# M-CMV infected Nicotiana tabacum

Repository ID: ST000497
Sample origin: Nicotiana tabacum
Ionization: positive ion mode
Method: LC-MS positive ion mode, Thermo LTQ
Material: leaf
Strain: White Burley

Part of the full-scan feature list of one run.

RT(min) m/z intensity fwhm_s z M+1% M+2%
1.74 330.2 1.2e4 2 - - -
1.75 383.3 2.6e4 2 1 22 -
1.75 400.2 1.8e4 3 1 31 -
1.75 317.2 1.3e4 3 - - -
1.76 94.1 1.1e4 12 - - -
1.76 209.2 3.6e4 2 - - -
1.76 299.2 1.4e4 2 - - -
1.77 303.5 2.3e4 3 - - -
1.77 286.3 2.0e4 4 - - -
1.77 262.1 1.8e4 2 - - -
1.77 539.1 1.5e4 1 1 19 -
1.77 352.1 1.3e4 3 - - -
1.77 188.1 1.2e4 21 - - -
1.77 308.3 1.2e4 3 - - -
1.77 309.2 9.0e3 6 - - -
1.77 316.2 8.9e3 8 - - -
1.77 338.1 8.7e3 3 - - -
1.78 114.1 2.3e4 5 - - -
1.78 128.2 2.2e4 2 - - -
1.78 455.4 2.1e4 2 1 23 -
1.78 365.3 8.6e3 3 - - -
1.79 281.2 2.0e4 9 - - -
1.79 237.1 2.6e4 3 - - -
1.79 236.3 1.8e4 2 - - -
1.79 318.2 1.1e4 2 - - -
1.81 390.7 1.4e4 3 - - -
1.81 87.1 9.1e3 6 - - -
1.81 242.1 4.9e4 3 - - -
1.81 95.5 3.8e4 9 - - -
1.81 461.0 2.4e4 3 1 37 -
1.81 319.1 1.6e4 2 1 32 -
1.82 190.1 2.1e4 3 - - -
1.82 335.3 1.3e4 2 - - -
1.84 177.1 1.1e4 13 - - -
1.84 374.3 2.6e4 2 1 24 15
1.85 310.1 9.4e3 8 - - -
1.86 301.3 1.4e4 11 - - -
1.86 322.3 1.1e4 2 - - -
1.86 385.2 9.8e3 3 - - -
1.87 364.1 2.8e4 2 - - -
1.87 282.3 1.7e4 2 - - -
1.87 257.2 1.1e4 3 - - -
1.87 303.4 5.2e4 2 - - -
1.87 298.3 2.6e4 2 - - -
1.87 481.4 1.7e4 2 - - -
1.87 369.3 1.2e4 2 - - -
1.88 521.2 3.9e4 3 1 36 -
1.88 523.3 1.6e4 1 - - -
1.89 195.1 4.4e4 3 - - -
1.89 452.1 3.2e4 2 - - -
1.89 247.1 2.1e4 3 - - -
1.89 305.2 2.1e4 9 - - -
1.89 454.2 2.0e4 1 - - -
1.89 453.2 1.8e4 2 - - -
1.89 258.1 1.5e4 3 - - -
1.89 382.3 1.4e4 2 1 29 -
1.89 446.3 1.2e4 2 1 47 -
1.89 449.2 1.1e4 2 - - -
1.89 246.3 1.1e4 2 - - -
1.89 370.3 4.1e4 2 - - -
1.89 343.1 3.1e4 2 - - -
1.89 251.2 2.8e4 2 - - -
1.89 451.3 2.7e4 2 - - -
1.89 194.2 2.5e4 4 - - -
1.89 450.2 1.6e4 2 - - -
1.89 365.2 1.1e4 4 - - -
1.89 564.1 1.0e4 2 - - -
1.90 170.2 3.7e4 2 - - -
1.90 400.3 3.1e4 2 - - -
1.90 193.3 1.4e4 2 - - -
1.90 262.2 1.2e4 2 - - -
1.90 443.5 1.0e4 4 - - -
1.90 342.2 1.0e4 2 - - -
1.90 126.1 9.9e3 3 - - -
1.91 338.2 3.1e4 2 - - -
1.91 339.1 3.0e4 2 1 31 -
1.91 337.2 2.7e4 2 - - -
1.91 311.2 1.5e4 2 - - -
1.91 250.1 1.2e4 3 - - -
1.91 427.2 9.0e3 3 1 39 -
1.91 330.3 5.2e4 2 - - -
1.91 239.0 2.6e4 2 - - -
1.91 297.0 2.1e4 2 - - -
1.91 353.0 1.2e4 2 - - -
1.91 120.1 1.1e4 3 - - -
1.92 249.0 1.4e4 3 - - -
1.92 430.1 1.3e4 2 - - -
1.92 418.3 1.3e4 2 - - -
1.93 225.2 2.6e4 3 - - -
1.93 419.3 8.6e3 2 - - -
1.93 289.2 1.9e4 2 - - -
1.93 275.2 1.1e4 2 - - -
1.94 100.0 3.5e4 2 - - -
1.94 270.1 3.0e4 2 1 28 -
1.94 284.0 2.8e4 3 1 28 -
1.94 298.2 1.6e4 2 - - -
1.94 449.4 1.4e4 4 - - -
1.94 219.2 1.4e4 2 - - -
1.96 105.1 4.4e4 3 - - -
1.96 206.1 2.8e4 5 - - -
